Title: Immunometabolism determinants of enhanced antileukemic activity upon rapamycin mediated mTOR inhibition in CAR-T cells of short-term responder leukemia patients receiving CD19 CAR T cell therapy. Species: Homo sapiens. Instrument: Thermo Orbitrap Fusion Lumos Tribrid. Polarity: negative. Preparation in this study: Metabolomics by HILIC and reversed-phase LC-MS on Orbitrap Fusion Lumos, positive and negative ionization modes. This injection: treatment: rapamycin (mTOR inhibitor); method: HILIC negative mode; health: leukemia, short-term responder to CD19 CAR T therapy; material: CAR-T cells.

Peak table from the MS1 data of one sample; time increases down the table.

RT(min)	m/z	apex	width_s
6.12	738.5094	2.7e5	15
6.13	235.0758	1.2e5	27
6.14	112.9898	1.0e5	16
6.14	288.0096	9.6e4	10
6.14	158.9465	4.9e4	7
6.16	270.2156	4.4e4	229
6.19	179.9973	1.2e5	30
6.19	172.0979	4.1e4	105
6.19	78.9591	4.1e4	10
6.20	764.5454	4.0e5	11
6.20	769.5589	1.4e5	20
6.20	739.5126	1.4e5	15
6.23	160.9356	3.1e5	69
6.23	770.5704	1.6e5	20
6.23	311.2230	4.1e4	20
6.24	158.9467	5.0e4	5
6.24	674.5135	4.6e4	22
6.24	329.1523	4.2e4	54
6.24	114.9205	4.1e4	2
6.25	112.9896	1.0e5	24
6.27	247.8429	4.8e4	50
6.27	88.0151	4.7e4	94
6.28	104.0100	6.7e4	59
6.29	116.9336	8.8e4	6
6.29	74.0328	4.5e4	208
6.30	381.3740	4.5e4	172
6.31	114.9206	4.5e4	10
6.32	356.1716	9.3e4	72
6.35	746.5626	1.8e5	20
6.35	287.9697	5.6e4	12
6.36	112.9820	5.4e4	5
6.38	116.9339	1.0e5	3
6.38	756.5557	4.2e4	21
6.39	702.5449	1.2e5	25
6.39	112.9810	5.9e4	5
6.41	740.5246	2.1e5	18
6.41	255.9681	1.6e5	31
6.41	161.9357	4.6e4	62
6.41	234.1581	4.1e4	69
6.42	743.5437	4.6e5	22
